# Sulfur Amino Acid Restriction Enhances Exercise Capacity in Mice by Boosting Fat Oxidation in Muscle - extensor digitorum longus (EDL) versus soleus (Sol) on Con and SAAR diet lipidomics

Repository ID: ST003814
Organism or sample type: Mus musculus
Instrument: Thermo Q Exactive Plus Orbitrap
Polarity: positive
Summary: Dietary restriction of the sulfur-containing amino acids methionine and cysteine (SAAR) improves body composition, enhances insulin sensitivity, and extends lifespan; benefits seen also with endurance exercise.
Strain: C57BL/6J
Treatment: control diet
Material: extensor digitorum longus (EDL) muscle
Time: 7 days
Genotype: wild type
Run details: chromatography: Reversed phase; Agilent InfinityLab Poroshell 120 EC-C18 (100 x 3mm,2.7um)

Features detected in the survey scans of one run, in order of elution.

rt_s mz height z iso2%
1090 886.750 8.6e5 1 -
1090 766.692 8.4e5 1 -
1090 948.859 2.9e5 - -
1090 895.738 2.6e5 - -
1091 608.634 7.2e5 1 -
1091 888.708 4.4e5 1 -
1091 738.662 4.4e5 - -
1091 808.582 3.7e5 1 -
1091 819.531 2.8e5 - -
1092 780.707 1.2e6 1 17
1092 792.707 1.2e6 1 -
1092 909.795 9.9e5 1 -
1092 912.765 7.8e5 1 -
1092 794.724 5.4e5 1 -
1092 577.519 2.7e5 - -
1094 692.728 7.3e5 - -
1094 522.561 6.7e5 1 -
1095 800.668 1.7e6 1 18
1095 892.797 1.5e6 1 -
1095 528.477 1.0e6 1 -
1095 647.982 9.8e5 1 -
1095 511.451 9.1e5 1 -
1095 622.650 8.1e5 - -
1095 399.178 4.9e5 - -
1095 598.556 4.3e5 - -
1095 610.555 3.6e5 - -
1095 680.692 3.0e5 - -
1096 681.419 1.5e6 1 27
1096 772.636 1.4e6 1 -
1096 539.482 1.2e6 1 -
1096 646.932 9.6e5 1 -
1096 669.439 8.6e5 1 -
1096 678.712 7.3e5 1 -
1096 806.723 7.2e5 1 -
1096 790.704 4.9e5 1 -
1096 798.652 4.8e5 1 -
1096 465.377 4.8e5 - -
1096 767.678 3.7e5 - -
1096 654.638 3.6e5 - -
1096 764.677 3.4e5 - -
1096 685.416 3.2e5 - -
1096 816.755 3.0e5 1 -
1096 784.778 2.9e5 - -
1096 795.616 2.9e5 - -
1096 584.540 2.9e5 - -
1096 945.831 2.8e5 - -
1096 770.763 2.6e5 - -
1098 785.732 1.4e6 - -
1098 556.508 4.9e5 - -
1098 748.684 4.9e5 - -
1098 816.719 3.6e5 - -
1098 944.828 2.9e5 - -
1098 764.761 2.7e5 - -
1098 757.702 2.6e5 - -
1098 704.727 2.6e5 - -
1099 525.467 2.0e6 1 -
1099 605.624 6.5e5 1 -
1099 542.493 4.8e5 1 -
1099 647.995 3.5e5 - -
1099 623.654 3.5e5 - -
1099 265.252 3.3e5 - -
1099 774.661 3.0e5 - -
1101 935.811 9.8e5 1 -
1101 748.645 5.4e5 1 -
1101 693.731 4.2e5 - -
1101 814.445 4.1e5 1 -
1102 814.683 1.0e6 1 -
1102 918.812 8.8e5 1 -
1102 837.522 7.8e5 1 -
1102 828.699 7.4e5 1 -
1102 891.569 7.3e5 1 -
1102 556.530 6.7e5 1 -
1102 865.553 2.9e5 - -
1103 727.579 6.3e5 1 -
1103 512.301 4.9e5 - -
1103 613.272 3.2e5 - -
1103 832.739 2.8e5 - -
1105 844.738 3.9e5 1 -
1106 641.303 8.9e5 - -
1106 300.232 6.4e5 - -
1106 724.645 5.4e5 1 -
1106 255.211 3.6e5 - -
1108 988.789 9.6e5 1 20
1108 901.684 6.9e5 1 -
1108 451.487 5.2e5 1 -
1108 812.675 3.5e5 - -
1108 892.723 3.5e5 1 -
1108 614.514 2.5e5 - -
1109 888.765 1.4e6 1 -
1109 832.884 4.9e5 1 -
1109 314.248 4.9e5 - -
1109 960.823 4.5e5 1 -
1109 974.773 3.8e5 1 -
1109 468.514 2.7e5 - -
1110 539.483 9.7e5 - -
1110 833.605 4.0e5 - -
1110 870.755 3.6e5 1 -
1110 946.843 2.9e5 1 -
1110 269.226 2.8e5 - -
1112 712.645 2.1e6 1 -
1112 914.781 1.2e6 1 -
1112 776.677 8.6e5 1 -
1112 750.661 8.5e5 1 -
1112 654.603 4.8e5 1 -
1113 540.535 3.1e5 - -
1113 522.525 2.8e5 - -
1115 572.540 2.3e6 1 9
1115 607.494 8.0e5 1 -
1115 894.812 6.1e5 1 -
1115 465.503 6.1e5 1 -
1116 455.315 9.6e5 1 -
1116 598.577 8.0e5 1 -
1116 813.404 7.1e5 1 -
1116 936.743 6.0e5 1 -
1116 777.616 5.6e5 1 -
1116 373.237 5.1e5 - -
1116 788.751 4.7e5 - -
1116 581.550 4.3e5 - -
1116 808.738 4.3e5 1 -
1116 507.346 4.2e5 1 -
1116 575.410 3.9e5 1 -
1116 600.557 3.9e5 - -
1116 555.514 3.7e5 - -
1116 482.529 3.5e5 - -
1116 940.739 3.5e5 - -
1116 637.624 3.2e5 - -
1116 495.346 3.1e5 - -
1116 387.252 3.1e5 - -
1116 617.456 3.0e5 - -
1116 549.394 3.0e5 - -
1116 951.883 3.0e5 1 -
1116 273.257 3.0e5 - -
1116 639.628 2.5e5 - -
1117 854.702 2.0e6 1 44
1117 853.681 1.9e6 1 76
1117 891.697 1.8e6 1 22
1117 884.713 1.7e6 1 24
1117 713.550 1.7e6 1 -
1117 645.487 1.6e6 1 -
1117 535.378 1.5e6 1 -
1117 467.315 1.3e6 1 -
1117 603.441 1.2e6 1 -
1117 577.425 1.2e6 1 -
1117 826.669 1.1e6 1 -
1117 509.362 1.0e6 1 -
1117 802.693 9.9e5 1 -
1117 671.503 9.3e5 1 -
1117 441.300 9.1e5 1 -
1117 828.686 9.0e5 1 -
1117 399.253 8.2e5 1 -
1117 523.378 7.9e5 1 -
1117 926.722 7.2e5 1 -
1117 659.503 6.9e5 1 -
1117 591.441 6.6e5 1 -
1117 331.190 6.2e5 - -
1117 922.730 5.1e5 1 -
1117 263.127 5.0e5 - -
1117 619.639 4.9e5 1 -
1117 763.604 4.8e5 1 -
1117 739.567 4.4e5 1 -
1117 910.727 4.3e5 1 -
1117 968.912 4.3e5 1 -
1117 905.714 4.0e5 1 -
1117 599.555 4.0e5 - -
1117 327.304 3.8e5 - -
1117 700.536 3.6e5 - -
1117 920.827 3.6e5 1 -
1117 545.508 3.5e5 - -
1117 251.127 3.5e5 - -
1117 707.747 3.3e5 - -
1117 685.518 3.2e5 - -
1117 341.320 3.1e5 - -
1117 259.242 3.1e5 - -
1117 481.331 3.0e5 - -
1117 771.717 2.7e5 - -
1119 811.918 7.6e5 1 -
1119 833.585 5.4e5 1 -
1119 699.534 4.2e5 - -
1119 816.695 3.8e5 - -
1119 918.741 3.7e5 1 -
1119 477.445 3.4e5 - -
1119 439.284 2.8e5 - -
1120 612.592 3.6e5 - -
1120 813.385 2.8e5 - -
1122 611.457 1.0e6 1 -
1122 820.738 9.8e5 1 -
1122 838.691 4.9e5 1 -
1122 842.666 3.4e5 - -
1122 843.667 3.0e5 - -
1122 749.831 2.8e5 - -
1123 834.754 8.4e5 1 -
1123 793.712 3.0e5 - -
1124 800.669 1.3e6 1 -
1126 828.704 1.8e6 1 16
1126 550.592 7.8e5 1 -
1126 944.755 5.7e5 1 -
1126 748.828 5.0e5 - -
1126 844.693 2.9e5 - -
1126 726.660 2.8e5 - -
1126 637.697 2.6e5 - -
1127 846.754 2.0e6 1 -
1127 864.707 1.1e6 1 -
1127 919.601 7.3e5 1 -
1127 720.759 6.9e5 1 -
1127 706.743 6.3e5 - -
1127 508.415 3.2e5 - -
1129 860.770 1.1e6 1 -
1129 865.553 6.1e5 1 -
1129 377.215 5.1e5 - -
1129 633.654 4.9e5 1 -
1129 577.390 3.1e5 1 -
1129 862.750 2.6e5 1 -
1130 752.676 9.5e5 1 -
1130 650.681 7.9e5 1 -
1130 784.677 7.3e5 - -
1130 795.647 5.6e5 1 -
1130 437.273 3.2e5 - -
1130 467.262 3.0e5 - -
1130 842.477 2.6e5 - -
1131 567.514 1.4e6 1 -
1131 916.796 1.0e6 - -
1131 556.509 1.0e6 1 -
1131 539.483 7.3e5 1 -
1131 584.541 6.5e5 1 -
1131 626.588 4.2e5 - -
1131 638.587 3.0e5 - -
1133 854.723 1.4e6 1 25
1133 478.316 1.3e6 1 -
1133 929.715 1.1e6 1 22
1133 592.509 7.9e5 1 -
1133 804.780 6.2e5 1 -
1133 946.742 3.8e5 - -
1133 612.572 3.5e5 - -
1134 778.692 2.5e6 1 13
1134 394.222 2.4e6 1 -
1134 553.498 2.4e6 1 7
1134 920.755 2.1e6 1 -
1134 584.561 1.4e6 1 -
1134 821.662 1.3e6 1 17
1134 436.269 1.2e6 - -
1134 464.373 1.2e6 - -
1134 570.525 9.4e5 1 -
1134 484.269 9.4e5 1 -
1134 418.222 5.2e5 - -
1134 526.316 4.0e5 - -
1134 874.931 3.8e5 1 -
1136 760.586 2.5e6 1 -
1136 376.211 2.1e6 - -
1136 418.258 1.8e6 - -
1136 792.554 1.7e6 1 -
1136 886.786 1.5e6 1 -
1136 834.601 1.3e6 1 -
1136 890.723 1.0e6 1 -
1136 466.259 8.8e5 - -
1136 780.756 7.9e5 1 -
1136 734.570 7.6e5 - -
1136 786.601 7.4e5 - -
1136 779.594 5.8e5 - -
1136 756.698 5.0e5 - -
1136 777.719 4.9e5 - -
1136 251.164 4.1e5 - -
1136 849.671 3.5e5 - -
1136 753.568 3.1e5 - -
1136 745.507 2.9e5 - -
1136 932.937 2.7e5 - -
1137 797.688 9.0e5 - -
1137 762.843 6.1e5 1 -
1137 810.755 3.5e5 1 -
1138 878.723 4.3e5 1 -
1140 822.755 1.1e6 1 14
1140 866.780 7.5e5 1 -
1140 419.262 5.1e5 - -
1140 419.242 3.1e5 - -
1141 946.771 1.6e6 1 -
1141 847.678 1.0e6 1 -
1141 664.697 6.3e5 - -
1141 479.519 5.7e5 - -
1141 771.647 5.2e5 1 -
1141 496.545 4.8e5 1 -
1141 851.790 4.8e5 - -
1141 667.662 3.1e5 - -
1141 846.733 2.6e5 - -
1143 924.801 2.0e6 1 -
1143 836.770 1.6e6 1 16
1143 916.739 1.5e6 1 -
1143 550.556 7.5e5 1 -
1143 702.649 4.9e5 - -
1143 647.670 3.8e5 - -
1143 948.802 2.7e5 1 -
1144 912.802 1.4e6 1 -
1144 533.529 4.5e5 1 -
1144 626.608 3.7e5 1 -
1145 797.662 1.4e6 1 -
1145 635.525 8.9e5 1 -
1145 521.457 8.7e5 1 -
1145 878.808 5.1e5 - -
1145 568.566 3.5e5 - -
1145 665.700 3.4e5 - -
1145 549.488 2.7e5 - -
1147 493.534 7.5e5 1 -
1147 734.775 6.2e5 1 -
1147 834.755 4.9e5 1 -
1147 864.765 4.7e5 1 -
1147 661.685 4.2e5 - -
1147 940.739 4.1e5 1 -
1147 519.441 3.1e5 - -
1148 871.747 2.1e6 1 -
1148 938.817 1.4e6 1 -
1148 951.820 1.1e6 - -
1148 873.693 8.3e5 1 -
1148 510.561 7.1e5 1 -
1148 897.775 6.9e5 - -
1148 788.751 5.0e5 - -
1150 547.472 1.7e6 1 -
1150 923.772 1.1e6 - -
1150 966.754 8.7e5 1 -
1150 943.758 8.6e5 - -
1150 754.692 6.9e5 1 -
1150 880.738 4.5e5 1 -
1150 946.807 3.7e5 1 -
1150 529.498 2.8e5 - -
1151 823.678 1.9e6 1 15
1151 859.748 6.2e5 - -
1151 817.978 3.7e5 1 -
1151 884.755 3.6e5 - -
1151 974.815 2.9e5 1 -
1151 932.789 2.8e5 - -
1151 897.693 2.7e5 1 -
1151 874.749 2.7e5 1 -
1152 950.817 1.7e6 - -
1152 890.780 9.7e5 1 -
1152 962.816 2.6e5 - -
1154 780.708 2.5e6 1 16
1154 819.480 2.6e5 - -
1155 976.833 1.1e6 1 -
1155 644.561 7.5e5 1 -
1155 848.666 2.9e5 - -
1156 964.832 1.0e6 - -
1156 992.770 9.1e5 1 -
1156 748.791 6.9e5 1 -
1156 899.710 6.0e5 1 -
1156 827.712 4.8e5 - -
1156 898.765 4.7e5 - -
1156 916.978 3.2e5 1 -
1156 519.550 2.5e5 - -
1158 849.693 2.3e6 1 20
1158 863.691 2.0e6 1 20
1158 948.785 1.3e6 1 -
1158 886.785 1.1e6 1 -
1158 916.796 9.7e5 1 -
1158 972.823 5.9e5 1 -
1158 909.767 5.8e5 1 -
1158 908.749 5.3e5 - -
1158 845.523 5.3e5 - -
1158 900.764 4.0e5 - -
1158 885.670 3.8e5 - -
1158 843.962 3.7e5 - -
1158 931.842 3.6e5 - -
1158 767.677 3.3e5 - -
1158 958.804 3.2e5 1 -
1158 923.707 3.1e5 1 -
1158 865.666 2.6e5 - -
1159 950.795 2.2e6 1 21
1159 942.755 1.4e6 - -
1159 883.757 1.1e6 - -
1159 964.810 5.6e5 1 -
1159 962.797 4.2e5 1 -
1159 438.378 2.9e5 - -
1161 936.782 1.2e6 1 27
1161 612.592 6.3e5 - -
1162 838.786 1.9e6 1 14
1162 573.487 1.6e6 1 10
1162 683.526 8.7e5 - -
1162 824.770 7.7e5 1 -
1162 853.729 5.1e5 1 -
1162 763.808 4.0e5 - -
1162 871.567 3.4e5 - -
1163 875.709 2.5e6 1 21
1163 882.753 1.7e6 - -
1163 912.803 9.0e5 1 -
1163 942.811 7.5e5 1 -
1163 799.679 4.3e5 - -
1163 866.782 4.3e5 - -
1163 924.783 3.9e5 - -
1163 495.440 3.0e5 - -
1165 935.780 8.8e5 - -
1165 523.472 7.9e5 1 -
1165 906.753 7.0e5 1 -
1165 869.936 5.6e5 - -
1165 837.772 4.5e5 - -
1165 730.655 3.5e5 - -
1165 927.781 2.9e5 - -
1165 830.771 2.9e5 - -
1165 675.701 2.6e5 - -
1166 871.582 4.2e5 1 -
1166 684.529 4.1e5 - -
1166 624.640 3.7e5 - -
1166 786.708 3.1e5 - -
1166 816.718 3.1e5 - -
1168 521.456 1.3e6 1 -
